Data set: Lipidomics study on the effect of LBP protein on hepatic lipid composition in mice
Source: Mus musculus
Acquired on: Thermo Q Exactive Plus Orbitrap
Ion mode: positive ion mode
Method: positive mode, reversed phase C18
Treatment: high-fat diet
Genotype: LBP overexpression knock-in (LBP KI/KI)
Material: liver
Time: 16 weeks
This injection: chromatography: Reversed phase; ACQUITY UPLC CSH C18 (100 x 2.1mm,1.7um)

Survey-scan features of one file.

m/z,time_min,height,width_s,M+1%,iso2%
628.1989,4.37,3.8e5,11,56,43
725.5252,4.37,1.7e5,13,88,-
284.2962,4.44,9.2e5,14,22,-
703.5121,4.44,2.1e5,11,69,-
681.4989,4.51,2.0e5,11,81,-
510.3583,4.53,9.1e4,13,-,-
310.3118,4.56,1.2e6,10,22,-
659.4855,4.56,1.8e5,12,74,-
332.2938,4.56,7.9e4,8,-,-
323.9333,4.58,1.3e5,156,-,-
220.9357,4.60,3.1e5,335,-,-
546.4394,4.60,8.3e4,24,-,-
418.8819,4.63,1.7e5,237,-,-
350.8941,4.65,2.1e5,160,-,-
296.9723,4.65,1.1e5,136,-,-
316.0033,4.65,9.1e4,220,-,-
637.4723,4.67,1.8e5,11,78,-
282.9063,4.67,8.9e4,156,-,-
615.4590,4.72,1.7e5,11,78,-
593.4455,4.79,1.4e5,12,67,-
558.4397,4.81,3.4e5,10,43,-
571.4320,4.86,1.1e5,12,79,-
336.3274,4.88,1.6e5,12,-,-
391.2860,4.90,7.6e5,14,29,-
413.2681,4.90,7.3e5,10,26,-
436.3442,4.90,4.3e5,10,28,-
478.3915,4.90,1.4e5,11,36,-
454.2953,4.90,7.7e4,10,-,-
429.2422,4.93,1.7e5,10,28,-
492.4071,4.93,7.7e4,10,-,-
549.4185,4.95,1.2e5,12,59,-
312.3273,4.97,9.0e5,11,19,-
527.4055,5.04,1.2e5,11,61,-
326.3431,5.06,1.6e5,12,-,-
256.2284,5.13,7.8e4,8,-,-
505.3935,5.15,1.1e5,14,47,-
407.3875,5.18,1.9e5,10,21,-
925.5250,5.25,3.2e5,17,47,17
947.5068,5.27,1.6e5,15,50,-
969.4890,5.27,8.5e4,14,57,-
942.5517,5.27,7.7e4,17,51,-
904.6980,5.29,1.1e5,10,52,-
860.6715,5.39,1.4e5,8,47,-
326.3431,5.48,4.9e5,8,22,-
816.6451,5.48,1.6e5,7,44,-
531.4523,5.52,5.4e5,8,35,-
547.4259,5.52,8.1e4,7,-,-
491.4596,5.55,6.1e5,8,37,-
538.1471,5.55,2.8e5,7,48,29
554.5293,5.55,1.3e5,7,37,-
772.6190,5.55,1.3e5,10,46,-
521.1209,5.55,1.0e5,7,-,-
368.4268,5.61,9.5e4,8,-,-
340.3590,5.64,8.0e4,5,-,-
728.5920,5.66,1.5e5,8,52,-
573.9029,5.73,1.8e5,6,-,-
554.8726,5.73,1.3e5,6,-,-
684.5657,5.73,1.2e5,8,54,-
326.3432,5.75,2.7e5,8,21,-
431.1810,5.77,9.5e4,7,-,-
495.4910,5.80,3.5e5,7,36,-
517.4733,5.80,1.2e5,7,-,-
640.5392,5.84,9.9e4,7,-,-
702.2173,5.89,7.1e5,7,64,48
729.2279,5.89,1.5e5,7,-,-
580.4364,5.91,7.8e4,7,-,-
884.5480,5.93,3.8e5,8,50,20
385.2752,5.93,2.0e5,8,34,-
889.5029,5.93,1.7e5,7,67,-
352.3588,5.96,8.9e4,7,-,-
596.5126,5.96,7.8e4,8,-,-
790.5628,6.05,1.1e5,15,-,-
552.4863,6.07,8.2e4,8,-,-
312.3276,6.09,2.2e5,8,-,-
419.3175,6.09,1.4e5,179,25,-
438.3810,6.09,1.1e5,232,-,-
570.4600,6.09,1.1e5,151,-,-
383.4012,6.09,9.8e4,6,-,-
360.3252,6.12,6.2e5,7,25,-
321.3167,6.12,3.8e5,6,-,-
422.2961,6.12,3.6e5,7,25,-
497.3187,6.12,1.5e5,7,-,-
463.3233,6.12,1.5e5,7,33,-
490.2840,6.12,1.2e5,7,-,-
697.6621,6.12,1.1e5,7,-,-
798.5686,6.12,1.0e5,8,-,-
482.3545,6.12,8.7e4,7,-,-
511.3710,6.12,8.6e4,6,-,-
816.5777,6.12,7.7e4,8,-,-
876.8055,6.14,2.7e5,16,74,-
874.7897,6.14,2.2e5,12,48,-
438.2689,6.14,1.3e5,7,-,-
879.7459,6.14,1.3e5,18,58,-
814.5636,6.14,1.3e5,8,49,-
902.8206,6.14,1.2e5,14,61,-
904.8362,6.14,1.1e5,18,45,-
558.2716,6.14,9.4e4,7,-,-
850.7888,6.14,8.9e4,14,52,-
339.9054,6.16,7.7e4,335,-,-
860.5477,6.21,1.8e5,8,52,-
